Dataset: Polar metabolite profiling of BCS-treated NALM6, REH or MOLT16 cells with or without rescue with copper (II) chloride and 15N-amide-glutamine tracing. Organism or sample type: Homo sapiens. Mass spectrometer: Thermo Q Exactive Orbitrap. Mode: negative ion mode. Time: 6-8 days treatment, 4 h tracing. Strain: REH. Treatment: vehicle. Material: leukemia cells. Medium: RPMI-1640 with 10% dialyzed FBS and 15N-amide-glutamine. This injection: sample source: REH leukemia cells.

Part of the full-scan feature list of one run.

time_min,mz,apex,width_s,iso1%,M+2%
10.04,110.993,2.6e5,28,-,-
10.04,276.045,2.3e5,12,-,-
10.04,123.011,2.2e5,12,-,-
10.04,96.009,1.7e5,7,-,-
10.04,333.028,1.6e5,15,-,-
10.06,289.021,2.8e5,17,-,-
10.06,381.045,1.8e6,17,-,-
10.06,141.021,2.3e5,12,-,-
10.06,248.078,2.1e5,13,-,-
10.06,156.014,2.0e5,16,-,-
10.06,383.065,1.7e5,6,-,-
10.06,351.039,1.7e5,13,-,-
10.06,365.085,1.6e5,12,-,-
10.06,201.983,1.6e5,7,-,-
10.08,458.041,1.8e5,13,17,-
10.09,274.058,7.7e5,22,12,-
10.09,100.988,2.4e5,7,-,-
10.09,346.057,2.2e5,15,-,-
10.09,185.113,2.0e5,10,-,-
10.09,378.086,1.9e5,10,-,-
10.11,426.023,2.5e6,14,-,-
10.11,218.032,1.6e6,44,7,-
10.11,382.081,4.5e5,13,17,-
10.11,387.068,3.2e5,21,-,-
10.11,294.994,2.5e5,16,-,-
10.11,382.049,2.3e5,13,-,-
10.11,359.063,2.3e5,32,-,-
10.11,122.027,1.8e5,33,-,-
10.13,267.073,3.7e5,15,-,-
10.13,457.057,1.7e5,20,-,-
10.14,428.017,2.2e6,15,11,3
10.14,71.014,2.1e6,6,-,-
10.14,314.042,4.2e5,10,-,-
10.14,481.040,4.0e5,10,-,-
10.14,147.021,2.7e5,10,-,-
10.14,529.086,2.7e5,13,-,-
10.14,219.176,2.2e5,17,-,-
10.14,172.959,1.8e5,7,-,-
10.15,249.062,2.7e5,16,-,-
10.16,610.075,4.6e5,13,-,-
10.16,190.951,3.5e5,7,-,-
10.16,217.036,2.7e5,33,-,-
10.18,303.531,1.0e6,12,27,-
10.18,128.001,8.9e5,41,-,-
10.18,365.054,6.1e5,19,15,-
10.18,146.983,3.3e5,7,-,-
10.18,128.981,2.6e5,9,-,-
10.18,129.059,1.8e5,12,-,-
10.20,427.030,2.2e5,8,-,-
10.20,409.022,1.7e5,9,-,-
10.21,88.012,1.6e6,9,-,-
10.21,303.032,1.4e6,13,-,-
10.21,112.014,1.1e6,9,-,-
10.21,147.025,1.1e6,10,-,-
10.21,129.016,8.7e5,12,-,-
10.21,339.058,7.5e5,22,-,-
10.21,586.993,7.2e5,3,20,-
10.21,138.988,7.1e5,4,-,-
10.21,427.025,4.2e5,19,-,-
10.21,426.070,3.8e5,9,-,-
10.21,209.041,3.4e5,6,-,-
10.21,216.021,3.1e5,15,-,-
10.21,605.004,3.0e5,4,-,-
10.21,177.005,3.0e5,28,-,-
10.21,232.947,2.8e5,4,-,-
10.21,382.065,2.6e5,4,-,-
10.21,436.055,1.8e5,9,-,-
10.23,381.543,2.6e5,13,-,-
10.23,430.062,2.4e5,17,-,-
10.23,147.025,9.1e5,6,-,-
10.23,168.992,6.7e5,13,-,-
10.23,302.534,6.4e5,16,-,-
10.23,209.021,5.0e5,9,-,-
10.23,129.028,3.0e5,6,-,-
10.23,118.025,2.9e5,7,-,-
10.23,419.099,2.6e5,13,-,-
10.23,398.058,2.5e5,19,-,-
10.23,235.028,2.1e5,5,-,-
10.23,630.052,1.8e5,4,-,-
10.23,364.058,1.7e5,16,-,-
10.23,365.995,1.5e5,9,-,-
10.23,637.094,1.5e5,4,-,-
10.25,530.101,2.5e5,17,-,-
10.26,361.019,2.6e6,10,12,2
10.26,411.049,2.4e6,19,-,-
10.26,131.025,1.2e6,22,-,-
10.26,73.030,7.1e5,12,-,-
10.26,191.091,5.8e5,20,-,-
10.26,147.078,5.0e5,20,-,-
10.26,539.003,4.8e5,16,-,-
10.26,86.033,4.7e5,19,-,-
10.26,129.060,4.7e5,16,-,-
10.26,110.026,3.5e5,23,-,-
10.26,301.018,2.6e5,13,-,-
10.26,253.051,2.2e5,6,-,-
10.26,313.005,1.5e5,13,-,-
10.28,409.073,2.8e5,20,-,-
10.28,379.029,1.9e6,10,-,-
10.28,217.017,1.0e6,26,-,-
10.28,208.047,8.4e5,22,-,-
10.28,584.125,3.2e5,13,-,-
10.28,140.985,2.7e5,19,-,-
10.28,505.033,2.6e5,22,-,-
10.28,566.115,1.8e5,23,-,-
10.31,425.004,2.2e6,18,20,-
10.31,443.015,2.0e6,20,17,-
10.31,617.031,1.1e6,13,27,-
10.31,599.021,9.9e5,14,-,-
10.31,520.992,8.8e5,19,-,-
10.31,461.025,7.2e5,13,21,-
10.31,635.042,6.8e5,14,25,-
10.31,113.007,3.4e5,20,-,-
10.31,583.061,3.3e5,15,-,-
10.31,439.014,3.2e5,15,-,-
10.31,233.007,1.8e5,9,-,-
10.31,258.063,1.6e5,3,-,-
10.32,380.033,1.8e5,13,-,-
10.32,341.975,1.6e5,15,-,-
10.33,131.000,2.3e6,17,-,-
10.33,441.051,2.1e6,19,15,-
10.33,88.012,1.9e6,13,-,-
10.33,502.982,8.3e5,17,20,-
10.33,601.072,7.9e5,16,-,-
10.33,251.018,3.7e5,20,-,-
10.33,279.948,3.0e5,13,-,-
10.33,86.988,2.7e5,12,-,-
10.33,319.049,2.5e5,19,-,-
10.33,114.021,2.4e5,6,-,-
10.33,377.035,2.3e5,15,-,-
10.33,600.075,1.9e5,12,-,-
10.33,421.003,1.9e5,14,-,-
10.35,343.029,8.0e5,21,-,-
10.35,281.029,6.0e5,21,-,-
10.35,600.024,3.1e5,10,-,-
10.35,653.052,3.0e5,13,18,-
10.35,401.086,2.6e5,17,-,-
10.35,512.091,2.2e5,19,-,-
10.35,401.036,1.6e5,13,-,-
10.35,403.063,1.9e6,17,18,13
10.35,211.035,1.6e6,19,-,-
10.35,341.073,1.3e6,23,15,-
10.35,161.011,1.1e6,38,-,-
10.35,102.029,7.0e5,16,-,-
10.35,209.042,6.3e5,7,-,-
10.35,361.040,5.9e5,20,-,-
10.35,89.013,4.0e5,25,-,-
10.35,412.052,4.0e5,15,-,-
10.35,422.077,3.3e5,16,-,-
10.35,299.039,3.1e5,17,-,-
10.35,86.025,2.8e5,13,-,-
10.35,457.025,2.3e5,20,-,-
10.35,655.060,2.3e5,17,-,-
10.35,317.050,2.2e5,15,-,-
10.35,637.049,2.1e5,17,-,-
10.35,378.086,1.9e5,7,-,-
10.35,255.015,1.7e5,6,-,-
10.35,349.034,1.6e5,7,-,-
10.38,423.040,2.3e6,20,-,-
10.38,191.030,1.4e6,9,-,-
10.38,143.000,1.3e6,25,-,-
10.38,129.026,1.1e6,22,-,-
10.38,405.030,9.6e5,25,-,-
10.38,191.035,5.7e5,7,-,-
10.38,619.082,4.7e5,13,13,-
10.38,213.003,4.3e5,10,-,-
10.38,558.096,3.5e5,9,42,-
10.38,487.022,2.9e5,19,-,-
10.38,100.989,2.8e5,15,-,-
10.38,84.017,2.8e5,15,-,-
10.38,521.994,2.6e5,17,-,-
10.38,87.030,2.3e5,9,-,-
10.38,583.027,1.7e5,7,-,-
10.38,540.005,1.6e5,9,-,-
10.40,427.959,8.7e5,26,-,-
10.40,112.014,1.5e6,15,-,-
10.40,366.069,1.3e6,30,-,-
10.40,73.030,9.4e5,15,-,-
10.40,401.031,2.7e5,17,-,-
10.40,233.155,1.6e5,7,-,-
10.42,504.010,5.7e5,9,17,-
10.42,421.040,1.6e5,7,-,-
10.43,152.982,1.5e6,33,-,-
10.43,183.972,8.2e5,28,-,-
10.43,174.014,4.8e5,26,-,-
10.43,86.001,3.4e5,20,-,-
10.43,615.016,2.8e5,10,-,-
10.43,205.000,2.0e5,38,-,-
10.43,256.237,1.9e5,6,-,-
10.45,393.049,1.5e6,3,-,-
10.45,177.030,1.2e6,6,-,-
10.45,227.962,8.3e5,27,-,-
10.45,191.013,7.7e5,9,-,-
10.45,382.064,6.1e5,3,-,-
10.45,392.052,4.8e5,3,-,-
10.45,387.068,4.7e5,4,-,-
10.45,428.950,4.7e5,26,-,-
10.45,426.070,4.3e5,6,-,-
10.45,110.993,4.1e5,21,-,-
10.45,439.036,3.8e5,12,29,-
10.45,338.074,3.8e5,9,-,-
